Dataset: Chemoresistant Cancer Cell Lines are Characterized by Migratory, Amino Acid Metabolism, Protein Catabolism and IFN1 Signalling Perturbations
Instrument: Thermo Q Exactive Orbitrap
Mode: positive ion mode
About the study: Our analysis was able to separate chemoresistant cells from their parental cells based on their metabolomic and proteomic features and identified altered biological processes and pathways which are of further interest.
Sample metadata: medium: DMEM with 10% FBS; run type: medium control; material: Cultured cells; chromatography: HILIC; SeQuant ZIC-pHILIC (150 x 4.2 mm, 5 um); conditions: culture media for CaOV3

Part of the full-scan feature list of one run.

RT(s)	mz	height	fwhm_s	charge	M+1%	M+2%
15	144.960	2.2e6	7	-	-	-
15	501.714	5.0e5	10	-	-	-
17	235.938	7.4e5	7	-	-	-
21	145.005	2.6e6	11	-	-	-
21	144.956	9.3e5	4	-	-	-
21	326.823	5.1e5	8	-	-	-
22	144.963	2.5e6	7	-	-	-
22	146.958	1.1e6	13	-	-	-
22	106.086	5.3e5	11	-	-	-
23	144.967	1.5e6	9	-	-	-
23	130.159	4.6e5	15	-	-	-
25	233.960	5.6e5	5	-	-	-
25	351.752	4.9e5	5	-	-	-
25	376.748	4.8e5	10	-	-	-
26	171.149	5.1e5	29	-	-	-
28	227.677	5.6e5	8	-	-	-
30	144.960	2.4e6	5	-	-	-
30	145.001	2.2e6	8	-	-	-
31	276.728	1.1e6	24	-	-	-
31	209.165	5.5e5	14	-	-	-
31	507.709	5.2e5	22	-	-	-
32	147.000	1.7e6	8	-	-	-
32	233.954	8.0e5	5	-	-	-
32	235.953	6.6e5	5	-	-	-
32	224.128	5.5e5	5	-	-	-
35	233.924	7.0e5	10	-	-	-
35	376.748	6.4e5	19	-	-	-
35	351.752	5.4e5	11	-	-	-
35	232.191	4.5e5	9	-	-	-
37	335.809	4.8e5	7	-	-	-
38	147.003	1.0e6	6	-	-	-
39	146.962	8.0e5	10	-	-	-
39	324.806	6.3e5	8	-	-	-
39	340.739	4.7e5	6	-	-	-
40	326.823	5.6e5	16	-	-	-
41	151.097	4.5e5	49	-	-	-
42	145.001	1.6e6	6	-	-	-
42	224.128	4.6e5	9	-	-	-
45	193.095	6.0e5	7	-	-	-
45	114.091	5.2e5	41	-	-	-
47	329.845	5.2e5	36	-	-	-
49	144.963	2.5e6	10	-	-	-
49	146.961	1.2e6	9	-	-	-
51	147.029	6.6e5	25	-	-	-
51	233.934	5.9e5	6	-	-	-
54	223.096	5.0e5	9	-	-	-
54	224.128	4.6e5	15	-	-	-
55	212.106	5.4e5	38	-	-	-
57	324.806	6.0e5	24	-	-	-
57	331.254	4.8e5	15	-	-	-
58	501.715	7.0e5	47	-	-	-
58	331.724	5.4e5	12	-	-	-
58	453.845	1.6e6	40	-	-	-
58	333.811	5.7e5	22	-	-	-
58	376.748	5.3e5	8	-	-	-
58	287.815	4.7e5	12	-	-	-
59	498.401	7.2e5	37	-	-	-
60	144.967	2.2e6	9	-	-	-
60	351.752	5.9e5	22	-	-	-
62	144.960	2.1e6	7	-	-	-
62	147.001	1.6e6	19	-	-	-
62	146.958	9.9e5	4	-	-	-
62	233.953	5.9e5	5	-	-	-
62	724.569	5.5e5	11	-	-	-
62	235.952	5.4e5	7	-	-	-
62	146.081	4.9e5	25	-	-	-
64	475.326	1.4e6	37	-	-	-
65	461.684	8.1e5	42	-	-	-
65	168.069	7.5e5	12	-	-	-
65	215.035	4.8e5	33	-	-	-
66	144.963	2.5e6	8	-	-	-
66	147.003	1.2e6	9	-	-	-
70	227.187	5.0e5	13	-	-	-
70	376.747	4.6e5	18	-	-	-
71	326.823	5.4e5	13	-	-	-
71	130.159	4.7e5	12	-	-	-
72	351.751	4.5e5	4	-	-	-
74	277.230	6.2e5	14	-	-	-
75	209.165	5.7e5	39	-	-	-
78	235.922	1.1e6	5	-	-	-
79	144.967	1.6e6	11	-	-	-
79	331.254	7.5e5	38	-	-	-
79	724.569	5.4e5	14	-	-	-
80	145.002	2.9e6	13	-	-	-
80	144.959	2.0e6	10	-	-	-
80	146.957	8.3e5	13	-	-	-
80	212.085	5.5e5	65	-	-	-
81	351.752	4.5e5	7	-	-	-
82	146.962	1.2e6	29	-	-	-
83	329.845	5.5e5	18	-	-	-
84	194.118	4.9e5	33	-	-	-
87	145.005	1.5e6	4	-	-	-
87	106.086	5.3e5	53	-	-	-
87	227.187	5.2e5	7	-	-	-
88	168.946	5.3e5	98	-	-	-
89	145.031	1.1e6	23	-	-	-
91	147.030	5.7e5	8	-	-	-
91	168.069	4.9e5	9	-	-	-
92	233.924	6.8e5	6	-	-	-
92	250.118	5.4e5	14	-	-	-
94	146.957	6.3e5	13	-	-	-
94	130.159	4.8e5	19	-	-	-
95	277.230	5.3e5	8	-	-	-
96	144.964	2.1e6	16	-	-	-
96	463.682	6.1e5	21	-	-	-
100	333.811	4.6e5	24	-	-	-
101	128.071	4.7e5	26	-	-	-
101	114.091	4.7e5	71	-	-	-
105	145.005	1.8e6	6	-	-	-
105	151.097	5.8e5	59	-	-	-
106	239.139	8.1e5	22	-	-	-
107	421.054	6.1e5	23	-	-	-
108	145.027	1.4e6	76	-	-	-
109	146.965	9.1e5	7	-	-	-
109	336.181	4.8e5	5	-	-	-
109	145.001	2.9e6	7	-	-	-
109	144.967	1.9e6	13	-	-	-
109	145.007	1.0e6	4	-	-	-
109	419.056	5.9e5	13	-	-	-
109	217.107	5.1e5	19	-	-	-
109	233.953	4.8e5	6	-	-	-
110	144.960	1.7e6	9	-	-	-
110	351.752	8.0e5	42	-	-	-
110	463.682	7.8e5	14	-	-	-
110	507.710	5.3e5	72	-	-	-
110	232.191	5.0e5	40	-	-	-
112	333.811	5.4e5	9	-	-	-
116	145.004	3.4e6	6	-	-	-
116	147.003	1.5e6	10	-	-	-
116	144.938	1.2e6	51	-	-	-
116	103.951	4.8e5	13	-	-	-
119	144.963	3.0e6	9	-	-	-
119	146.961	1.4e6	9	-	-	-
121	376.748	5.7e5	42	-	-	-
121	498.401	5.7e5	28	-	-	-
121	250.051	4.8e5	21	-	-	-
122	227.187	5.8e5	26	-	-	-
123	146.996	1.2e6	61	-	-	-
123	150.112	9.5e5	43	-	-	-
123	240.794	6.7e5	13	-	-	-
123	287.815	4.7e5	11	-	-	-
124	145.001	2.6e6	15	-	-	-
125	144.959	1.9e6	5	-	-	-
125	146.956	7.9e5	7	-	-	-
125	233.954	4.6e5	5	-	-	-
127	329.845	5.4e5	28	-	-	-
127	331.253	4.7e5	5	-	-	-
129	212.106	5.2e5	28	-	-	-
129	144.966	1.8e6	11	-	-	-
131	144.961	2.5e6	8	-	-	-
131	145.004	2.1e6	5	-	-	-
131	277.229	6.0e5	5	-	-	-
132	146.935	6.1e5	117	-	-	-
133	145.030	1.3e6	41	-	-	-
134	144.936	1.3e6	47	-	-	-
135	144.970	2.9e6	54	-	-	-
135	116.071	5.1e5	26	-	-	-
136	224.914	5.6e5	14	-	-	-
136	232.191	5.4e5	53	-	-	-
136	147.004	4.6e5	5	-	-	-
137	233.924	7.3e5	7	-	-	-
137	244.790	6.1e5	5	-	-	-
137	209.165	5.4e5	60	-	-	-
137	227.187	5.1e5	7	-	-	-
137	333.811	5.0e5	30	-	-	-
139	289.097	8.4e5	17	-	-	-
139	235.932	5.0e5	12	-	-	-
140	171.149	5.8e5	55	-	-	-
141	374.236	1.0e6	22	-	-	-
141	461.684	6.6e5	17	-	-	-
141	324.806	6.1e5	12	-	-	-
141	95.060	4.7e5	46	-	-	-
145	597.639	6.8e5	106	-	-	-
146	144.963	2.5e6	16	-	-	-
146	147.000	1.2e6	11	-	-	-
146	194.117	5.2e5	15	-	-	-
146	287.815	5.1e5	21	-	-	-
146	212.106	4.8e5	37	-	-	-
147	215.035	6.7e5	39	-	-	-
147	106.086	5.0e5	58	-	-	-
148	507.709	6.5e5	50	-	-	-
150	147.005	7.9e5	11	-	-	-
150	162.984	6.1e5	5	-	-	-
151	331.254	6.4e5	22	-	-	-
151	128.071	5.6e5	28	-	-	-
151	233.946	5.0e5	9	-	-	-
153	144.939	1.1e6	26	-	-	-
153	103.951	5.4e5	15	-	-	-
154	326.829	6.0e5	8	-	-	-
155	144.960	2.3e6	9	-	-	-
155	145.007	1.2e6	5	-	-	-
157	144.966	2.5e6	13	-	-	-
157	147.000	1.8e6	6	-	-	-
157	146.958	1.0e6	9	-	-	-
157	233.954	8.0e5	8	-	-	-
157	194.118	5.2e5	26	-	-	-
157	333.811	4.9e5	16	-	-	-
157	250.051	4.7e5	43	-	-	-
159	682.519	4.6e5	8	-	-	-
161	193.095	5.8e5	57	-	-	-
162	141.114	1.5e6	97	-	-	-
162	145.029	1.3e6	34	-	-	-
162	147.027	7.4e5	68	-	-	-
162	235.937	7.2e5	5	-	-	-
165	144.939	9.9e5	5	-	-	-
165	376.748	4.9e5	34	-	-	-
166	144.963	3.1e6	5	-	-	-
166	146.962	1.5e6	15	-	-	-
166	147.003	1.3e6	5	-	-	-
166	233.876	6.9e5	9	-	-	-
167	146.990	2.4e6	22	-	-	-
168	249.185	5.9e5	120	-	-	-
169	113.071	4.7e5	16	-	-	-
170	116.071	5.0e5	36	-	-	-
172	329.845	6.4e5	9	-	-	-
173	144.998	2.8e6	28	-	-	-
173	144.961	2.5e6	6	-	-	-
173	146.992	1.5e6	17	-	-	-
173	233.939	8.0e5	20	-	-	-
174	144.967	1.2e6	15	-	-	-
174	130.159	5.6e5	74	-	-	-
175	144.935	1.2e6	45	-	-	-
175	724.568	5.1e5	5	-	-	-
176	144.939	7.9e5	13	-	-	-
177	145.001	1.7e6	11	-	-	-
177	145.008	8.3e5	6	-	-	-
177	147.000	7.7e5	10	-	-	-
177	331.254	5.4e5	18	-	-	-
177	168.069	5.4e5	6	-	-	-
178	475.326	1.3e6	11	-	-	-
178	384.487	7.4e5	8	-	-	-
178	418.254	5.8e5	5	-	-	-
178	289.097	5.1e5	15	-	-	-
178	142.086	5.0e5	6	-	-	-
178	212.085	4.6e5	9	-	-	-
179	388.242	4.7e5	6	-	-	-
180	384.582	2.3e6	5	3	76	-
180	491.797	1.4e6	9	2	53	-
180	430.528	1.0e6	7	-	-	-
180	328.200	9.5e5	7	-	-	-
180	344.423	5.3e5	4	-	-	-
180	171.149	4.6e5	8	-	-	-
180	359.483	1.2e6	7	-	-	-
180	422.593	1.1e6	6	3	94	-
180	478.975	9.5e5	5	-	-	-
180	576.371	7.8e5	5	-	-	-
180	359.734	7.2e5	6	-	-	-
180	404.252	6.3e5	5	-	-	-
181	492.324	1.7e6	12	1	37	-
182	766.401	1.6e6	5	-	-	-
182	363.238	1.3e6	5	-	-	-
182	362.987	1.1e6	5	-	-	-
182	328.534	7.4e5	5	-	-	-
182	486.347	7.2e5	5	-	-	-
182	290.524	6.9e5	7	-	-	-
183	434.780	1.7e6	7	2	65	-
183	350.207	1.5e6	7	-	-	-
183	566.302	1.3e6	11	-	-	-
183	950.632	1.0e6	5	-	-	-
183	768.401	7.9e5	4	-	-	-
184	1211.818	3.3e6	12	1	42	-
184	389.254	2.6e6	5	3	76	-
184	351.243	1.4e6	8	3	80	-
184	1226.806	7.9e5	4	-	-	-
184	636.399	6.7e5	5	-	-	-
184	663.406	6.6e5	4	-	-	-
184	103.961	4.9e5	7	-	-	-
185	730.488	2.0e6	11	-	-	-
185	441.788	1.8e6	10	-	-	-
185	548.387	1.3e6	9	-	-	-
185	103.849	8.7e5	5	-	-	-
186	1006.659	1.9e6	11	1	77	-
186	928.272	1.4e6	21	-	-	-
186	357.214	7.1e5	5	-	-	-
187	930.269	3.1e6	9	1	34	37
187	603.468	2.5e6	13	1	34	-
187	475.297	1.8e6	11	-	-	-
187	607.389	1.6e6	8	-	-	-
187	132.758	1.2e6	12	-	-	-
187	132.870	1.2e6	10	-	-	-
187	889.621	9.1e5	6	-	-	-
187	686.464	8.8e5	5	-	-	-
187	132.865	8.3e5	10	-	-	-
188	1152.787	2.7e6	9	1	98	-
188	517.354	2.3e6	10	-	-	-
188	688.611	2.0e6	14	-	-	-
188	150.027	1.1e6	9	-	-	-
188	88.503	1.1e6	5	-	-	-
188	367.335	9.9e5	4	-	-	-
189	660.577	2.5e6	18	1	49	-
189	529.884	2.4e6	14	-	-	-
189	953.680	2.3e6	11	-	-	-
189	649.466	2.2e6	13	-	-	-
189	702.500	2.2e6	13	1	60	-
189	502.447	1.9e6	10	-	-	-
189	384.772	1.8e6	11	-	-	-
189	487.335	1.7e6	9	-	-	-
189	170.118	1.7e6	9	-	-	-
189	602.416	1.6e6	9	-	-	-
189	523.473	1.5e6	14	-	-	-
189	624.418	1.5e6	14	-	-	-
189	673.392	1.0e6	7	-	-	-
190	551.395	3.3e6	11	2	57	-
190	473.829	2.7e6	14	-	-	-
190	539.367	2.2e6	6	2	52	-
190	495.842	2.1e6	12	-	-	-
190	552.508	2.0e6	9	-	-	-
190	790.551	2.0e6	7	-	-	-
190	840.342	2.0e6	20	-	-	-
190	573.409	1.9e6	14	2	86	-
190	561.379	1.8e6	10	-	-	-
190	460.294	1.7e6	10	-	-	-
190	689.612	1.7e6	12	-	-	-
190	504.360	1.7e6	9	-	-	-
190	634.415	1.4e6	5	-	-	-
190	617.432	1.3e6	5	-	-	-
190	637.308	1.1e6	10	-	-	-
190	86.285	1.1e6	8	-	-	-
190	170.369	7.0e5	5	-	-	-
190	614.447	2.5e6	14	1	51	-
190	972.644	2.3e6	9	-	-	-
190	113.096	1.7e6	15	-	-	-
190	447.347	1.5e6	8	-	-	-
190	698.606	1.5e6	34	-	-	-
190	504.322	1.3e6	15	-	-	-
190	590.389	1.3e6	14	-	-	-
190	88.504	1.3e6	12	-	-	-
190	432.369	1.3e6	21	-	-	-
190	496.385	9.8e5	13	-	-	-
190	93.396	8.8e5	7	-	-	-
190	167.034	7.3e5	17	-	-	-
191	570.421	3.1e6	12	-	-	-
191	612.555	2.4e6	15	-	-	-
191	404.373	2.2e6	24	-	-	-
191	658.473	2.1e6	16	-	-	-
191	996.704	2.1e6	13	1	78	-
191	697.652	1.9e6	25	-	-	-
191	369.352	1.9e6	17	-	-	-
191	474.416	1.8e6	16	-	-	-
191	1040.729	1.5e6	8	-	-	-
191	628.552	1.2e6	8	-	-	-
191	404.236	1.2e6	9	-	-	-
191	579.420	1.1e6	17	-	-	-
192	526.396	2.9e6	14	1	44	-
192	495.341	2.8e6	16	-	-	-
192	366.373	2.6e6	19	-	-	-
192	808.583	2.4e6	25	-	-	-
192	517.855	2.2e6	11	-	-	-
192	850.550	1.8e6	13	-	-	-
192	746.526	1.5e6	7	-	-	-
192	338.363	1.3e6	7	-	-	-
192	91.177	1.3e6	13	-	-	-
192	404.337	1.2e6	6	-	-	-
192	420.260	1.2e6	13	-	-	-
193	867.578	3.2e6	10	-	-	-
193	418.353	2.1e6	16	-	-	-
193	367.376	1.2e6	7	-	-	-
194	580.539	1.3e6	44	-	-	-
194	640.587	1.2e6	11	-	-	-
194	868.078	1.2e6	5	-	-	-
195	1055.730	2.2e6	14	-	-	-
195	209.154	1.8e6	24	-	-	-
195	806.568	1.5e6	18	-	-	-
195	644.439	1.4e6	14	-	-	-
195	638.571	1.3e6	14	-	-	-
195	620.383	1.3e6	14	-	-	-
196	569.370	2.8e6	11	1	39	-
196	1150.757	2.7e6	10	1	70	-
196	451.816	2.6e6	13	-	-	-
196	942.702	1.7e6	13	-	-	-
196	429.302	1.5e6	6	-	-	-
196	613.558	1.1e6	15	-	-	-
197	438.343	2.5e6	25	-	-	-
197	356.372	2.3e6	23	-	-	-
197	1086.629	2.1e6	10	1	50	-
197	571.425	1.3e6	14	-	-	-
197	89.058	1.2e6	16	-	-	-
197	334.311	1.1e6	22	-	-	-
197	89.060	1.0e6	19	-	-	-
198	482.369	2.8e6	18	-	-	-
198	812.612	2.7e6	32	-	-	-
198	354.336	2.7e6	28	-	-	-
198	834.594	1.9e6	23	-	-	-
198	782.568	1.8e6	29	-	-	-
198	407.337	1.6e6	23	-	-	-
198	868.581	1.5e6	16	-	-	-
199	299.258	3.4e6	18	-	-	-
199	433.352	1.9e6	30	-	-	-
199	784.583	1.7e6	28	-	-	-
199	85.391	1.1e6	18	-	-	-
199	1084.631	3.2e6	14	1	58	-
199	352.321	2.7e6	18	-	-	-
199	759.570	1.3e6	19	-	-	-
199	623.446	1.2e6	13	-	-	-
199	327.232	9.8e5	11	-	-	-
200	420.312	1.8e6	22	-	-	-
200	321.316	1.4e6	28	-	-	-
200	809.588	1.2e6	15	-	-	-
200	835.599	1.0e6	6	-	-	-
200	706.618	9.6e5	12	-	-	-
